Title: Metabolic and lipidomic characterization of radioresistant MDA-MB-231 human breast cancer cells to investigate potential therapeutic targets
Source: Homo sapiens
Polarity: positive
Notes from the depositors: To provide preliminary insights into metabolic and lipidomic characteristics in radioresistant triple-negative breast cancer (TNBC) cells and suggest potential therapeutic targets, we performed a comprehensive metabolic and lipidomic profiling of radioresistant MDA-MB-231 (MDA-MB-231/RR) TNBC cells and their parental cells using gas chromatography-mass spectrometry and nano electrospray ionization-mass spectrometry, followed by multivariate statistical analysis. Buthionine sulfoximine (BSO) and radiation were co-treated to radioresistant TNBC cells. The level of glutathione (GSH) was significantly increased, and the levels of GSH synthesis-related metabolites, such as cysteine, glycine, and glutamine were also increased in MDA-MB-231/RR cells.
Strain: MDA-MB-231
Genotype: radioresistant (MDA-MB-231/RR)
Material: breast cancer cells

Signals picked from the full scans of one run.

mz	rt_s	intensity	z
921.0	52	2.1e4	-
614.5	52	2.1e4	-
1032.9	52	2.0e4	-
586.2	53	3.4e4	-
1014.3	53	3.1e4	-
797.8	53	2.9e4	-
1035.2	53	2.6e4	-
834.0	53	2.6e4	-
783.4	53	2.6e4	-
616.8	53	1.9e4	-
598.2	53	1.9e4	-
806.2	53	2.5e4	-
504.6	53	2.4e4	-
811.8	53	1.9e4	-
793.2	53	1.9e4	-
783.2	53	1.9e4	-
1009.7	53	3.3e4	-
1037.0	53	2.6e4	-
626.2	53	2.4e4	-
626.0	53	2.0e4	-
522.9	53	2.0e4	-
639.9	53	1.9e4	-
1034.6	53	2.6e4	-
688.1	53	2.4e4	1
686.0	53	2.3e4	-
773.0	53	2.2e4	-
776.6	53	2.0e4	-
823.9	53	2.0e4	-
822.6	53	2.7e4	-
592.0	53	2.6e4	-
776.4	53	2.4e4	-
508.7	53	2.3e4	-
485.0	53	1.9e4	-
591.6	53	1.9e4	-
817.7	53	2.8e4	-
590.7	53	2.4e4	-
824.9	53	2.2e4	-
610.3	53	3.5e4	-
744.4	53	2.3e4	-
778.4	53	1.9e4	-
720.6	53	3.4e4	-
532.1	53	2.8e4	-
626.8	53	2.7e4	-
704.2	53	2.1e4	-
813.5	53	2.0e4	-
594.3	54	3.8e4	-
593.2	54	3.4e4	-
985.3	54	2.8e4	-
614.9	54	2.7e4	-
832.9	54	2.6e4	-
564.3	54	2.6e4	-
607.9	54	2.4e4	-
628.0	54	2.2e4	-
583.1	54	2.0e4	-
597.0	54	2.0e4	-
732.3	54	3.3e4	-
1036.7	54	2.6e4	-
719.7	54	2.3e4	-
703.6	54	2.2e4	-
747.4	54	2.1e4	-
563.2	54	3.9e4	-
798.1	54	2.8e4	-
835.0	54	2.2e4	-
735.5	54	2.0e4	-
630.7	54	1.9e4	1
675.8	54	1.9e4	-
625.1	54	3.2e4	-
1014.4	54	2.8e4	-
704.6	54	2.3e4	-
1169.3	54	2.2e4	-
702.6	54	2.1e4	-
898.1	54	2.1e4	-
583.0	54	2.0e4	-
806.8	54	1.9e4	-
595.4	54	3.0e4	-
960.2	54	2.8e4	-
1035.5	54	2.7e4	-
1170.3	54	2.7e4	-
721.4	54	2.6e4	-
687.3	54	2.5e4	-
896.0	54	3.4e4	-
805.3	54	3.4e4	-
798.0	54	2.6e4	-
565.2	54	2.0e4	-
828.7	54	2.0e4	-
685.2	54	2.8e4	-
986.3	54	2.7e4	-
687.4	54	2.7e4	-
821.4	54	2.5e4	-
614.8	54	2.3e4	-
1072.5	54	2.0e4	-
758.1	54	3.1e4	-
815.0	54	2.6e4	-
834.9	54	2.5e4	-
575.7	54	2.3e4	-
1042.7	54	2.2e4	-
631.0	54	2.1e4	-
677.1	54	2.1e4	-
639.2	54	2.1e4	-
1015.3	54	2.1e4	-
1037.4	54	2.1e4	-
623.5	54	2.0e4	-
793.1	54	1.9e4	-
576.8	55	3.9e4	-
612.9	55	3.6e4	-
808.7	55	2.2e4	-
578.2	55	3.4e4	-
576.7	55	3.4e4	-
734.6	55	3.1e4	-
684.0	55	2.9e4	-
822.8	55	2.8e4	-
642.0	55	2.0e4	-
1008.8	55	3.1e4	-
627.0	55	3.0e4	-
586.5	55	2.5e4	-
790.0	55	2.4e4	-
734.8	55	2.0e4	-
835.6	55	1.9e4	-
817.0	55	3.6e4	-
596.1	55	3.3e4	-
820.4	55	3.0e4	-
986.3	55	2.5e4	-
730.5	55	2.1e4	-
810.5	55	2.1e4	-
565.0	55	2.1e4	-
1027.8	55	1.9e4	-
747.1	55	1.9e4	-
806.6	55	2.8e4	-
624.9	55	2.7e4	-
584.5	55	2.7e4	-
640.8	55	2.6e4	-
718.4	55	2.4e4	-
984.9	55	2.1e4	-
848.6	55	2.0e4	-
799.9	55	3.6e4	-
768.5	55	2.9e4	-
564.2	55	2.4e4	-
811.6	55	1.9e4	-
718.2	55	1.9e4	-
576.0	55	2.4e4	-
577.5	55	2.3e4	-
821.6	55	2.1e4	-
791.1	55	2.1e4	-
533.1	55	1.9e4	-
1039.6	55	1.9e4	1
758.3	55	3.6e4	-
784.6	55	3.5e4	-
586.1	55	3.3e4	1
592.1	55	2.6e4	-
824.5	55	2.5e4	-
774.7	55	2.1e4	-
744.6	55	1.9e4	-
820.2	56	3.8e4	-
1014.5	56	2.9e4	-
833.4	56	2.5e4	-
790.5	56	2.3e4	-
590.7	56	2.2e4	-
638.6	56	2.2e4	-
508.6	56	2.4e4	-
825.4	56	2.2e4	-
826.0	56	2.2e4	-
686.1	56	2.1e4	-
583.1	56	2.1e4	-
921.4	56	2.9e4	-
1037.3	56	2.7e4	-
795.7	56	2.4e4	-
522.4	56	2.1e4	-
719.4	56	2.0e4	-
685.1	56	2.5e4	-
622.8	56	2.2e4	-
594.5	56	4.0e4	-
610.2	56	3.9e4	-
532.1	56	3.4e4	-
684.0	56	2.7e4	-
894.9	56	2.8e4	-
795.3	56	2.1e4	-
1043.1	56	2.1e4	-
829.0	56	1.8e4	-
596.2	56	2.0e4	-
772.6	57	2.5e4	-
616.0	57	2.1e4	-
791.7	57	2.0e4	-
811.4	57	1.9e4	-
780.5	57	1.9e4	-
624.8	57	3.1e4	-
985.1	57	2.8e4	-
821.1	57	2.7e4	-
1169.3	57	2.5e4	-
719.9	57	2.4e4	-
823.0	57	2.4e4	-
958.5	57	2.4e4	-
735.5	57	1.9e4	-
762.4	57	3.5e4	1
1035.5	57	3.0e4	1
1033.1	57	2.6e4	-
823.0	57	2.5e4	-
768.2	57	2.4e4	-
746.5	57	2.7e4	-
832.9	57	2.6e4	-
598.3	57	2.6e4	-
789.7	57	3.5e4	-
819.7	57	3.5e4	-
775.0	57	2.8e4	-
1014.2	57	2.6e4	-
679.8	57	2.1e4	-
944.2	57	1.9e4	-
617.1	57	1.8e4	-
796.7	57	2.6e4	-
1039.2	57	2.1e4	-
797.3	57	2.1e4	-
792.3	57	1.9e4	-
584.7	57	3.6e4	-
895.6	57	3.5e4	-
820.9	57	3.1e4	-
622.7	57	2.4e4	-
776.4	57	2.4e4	-
789.9	57	2.3e4	-
640.2	57	2.1e4	-
748.2	57	2.1e4	-
606.7	57	2.1e4	-
703.6	57	3.3e4	-
820.9	57	3.1e4	-
782.8	57	2.9e4	-
782.6	57	2.4e4	-
835.3	58	2.6e4	1
720.9	58	2.5e4	-
564.1	58	2.5e4	-
831.9	58	2.4e4	-
796.3	58	2.4e4	-
625.2	58	2.2e4	-
593.9	58	3.5e4	-
798.9	58	3.4e4	-
834.3	58	2.8e4	-
798.9	58	2.7e4	-
985.1	58	2.5e4	-
615.1	58	2.5e4	-
896.9	58	2.4e4	1
632.7	58	2.1e4	-
639.3	58	2.0e4	-
680.2	58	2.0e4	-
706.4	58	1.8e4	-
834.7	58	2.4e4	-
686.0	58	2.4e4	-
805.8	58	2.2e4	-
1042.9	58	2.0e4	-
828.1	58	1.9e4	-
576.5	58	3.6e4	-
762.4	58	3.1e4	-
622.7	58	2.9e4	-
774.7	58	2.4e4	-
1008.7	58	2.1e4	-
1055.8	58	1.9e4	-
971.6	58	1.9e4	-
563.1	58	2.9e4	-
733.6	58	2.5e4	-
484.9	58	2.1e4	-
1033.9	58	2.1e4	-
783.2	58	2.0e4	-
762.5	58	3.3e4	-
1009.1	58	3.8e4	-
895.4	58	2.8e4	-
811.5	58	2.5e4	1
586.4	58	2.4e4	-
777.1	58	2.4e4	-
598.9	58	2.4e4	-
809.4	58	2.3e4	-
792.4	58	2.1e4	-
795.5	58	2.1e4	-
671.2	58	1.9e4	-
610.2	58	3.8e4	-
746.5	58	3.4e4	-
1009.0	58	3.2e4	-
616.6	58	2.6e4	-
625.6	58	2.2e4	-
783.5	59	2.2e4	-
601.0	59	2.1e4	-
702.4	59	1.9e4	-
1036.0	59	3.4e4	-
815.1	59	3.3e4	-
815.1	59	3.0e4	-
1168.3	59	2.8e4	-
734.5	59	2.6e4	-
617.1	59	2.3e4	-
774.4	59	2.0e4	-
1015.3	59	2.0e4	-
780.7	59	1.9e4	-
591.0	59	3.0e4	-
532.4	59	2.4e4	-
986.2	59	2.2e4	-
810.9	59	2.0e4	-
642.4	59	2.0e4	-
1034.8	59	1.9e4	-
566.9	59	1.9e4	-
758.9	59	3.5e4	-
532.2	59	3.5e4	-
785.8	59	3.3e4	-
1070.3	59	2.5e4	1
825.0	59	2.4e4	-
580.1	59	2.1e4	-
785.2	59	3.2e4	-
595.9	59	2.9e4	-
799.4	59	2.8e4	-
641.0	59	2.7e4	-
806.3	59	2.4e4	1
564.2	59	2.1e4	-
742.3	59	2.0e4	-
895.8	59	4.0e4	-
759.9	59	4.0e4	-
1041.8	59	2.0e4	-
623.7	59	2.0e4	-
794.4	59	1.9e4	-
824.4	59	1.9e4	-
840.6	59	1.9e4	-
818.1	59	3.4e4	-
721.3	59	3.0e4	-
833.5	59	2.2e4	-
584.7	59	3.8e4	-
799.7	59	3.5e4	-
576.4	59	3.0e4	-
591.7	59	2.4e4	-
685.9	59	2.3e4	-
820.8	59	2.2e4	-
1015.2	59	2.0e4	-
817.3	60	3.2e4	-
798.7	60	3.1e4	-
594.0	60	3.1e4	-
896.8	60	2.5e4	-
828.5	60	1.9e4	-
758.2	60	3.5e4	-
816.7	60	3.1e4	-
623.1	60	2.8e4	-
581.9	60	1.9e4	-
627.5	60	1.9e4	-
758.4	60	3.9e4	-
775.1	60	2.9e4	-
624.0	60	2.6e4	-
1040.9	60	2.0e4	-
809.8	60	1.9e4	-
834.0	60	2.6e4	-
774.5	60	2.5e4	-
564.8	60	2.2e4	-
620.9	60	1.9e4	-
626.9	60	2.9e4	-
684.1	60	2.8e4	-
796.9	60	2.7e4	-
782.5	60	2.6e4	-
1041.5	60	2.2e4	-
808.5	60	2.1e4	-
598.7	60	2.0e4	-
628.7	60	1.9e4	-
609.2	60	3.5e4	-
895.0	60	2.7e4	-
640.2	60	2.0e4	-
735.7	60	1.9e4	-
785.4	60	3.4e4	-
611.7	60	3.2e4	-
508.7	60	2.3e4	-
614.1	60	2.1e4	-
730.5	60	1.9e4	-
828.6	60	1.9e4	1
609.4	60	3.3e4	-
607.3	60	2.8e4	-
615.0	60	2.5e4	-
721.3	60	2.1e4	1
827.1	60	2.1e4	-
773.2	60	2.0e4	-
777.6	60	1.9e4	-
705.1	60	1.9e4	-
563.2	61	3.9e4	-
1036.5	61	3.3e4	-
586.2	61	3.0e4	-
831.0	61	2.8e4	-
834.9	61	2.6e4	-
704.3	61	2.5e4	-
685.3	61	2.2e4	-
630.9	61	2.1e4	-
796.6	61	2.0e4	-
590.4	61	2.0e4	-
522.3	61	1.9e4	-
627.0	61	2.8e4	-
686.2	61	2.6e4	-
1169.2	61	2.1e4	-
757.8	61	2.1e4	-
833.2	61	2.6e4	-
613.1	61	2.5e4	-
683.7	61	2.4e4	-
583.1	61	2.3e4	-
748.5	61	2.2e4	-
778.3	61	2.1e4	-
688.4	61	2.1e4	-
1034.8	61	2.0e4	-
532.2	61	3.2e4	-
746.6	61	3.1e4	1
615.0	61	2.7e4	-
772.9	61	2.2e4	-
704.3	61	2.0e4	-
775.0	61	2.4e4	-
684.2	61	2.3e4	-
599.1	61	1.9e4	-
798.4	61	3.0e4	-
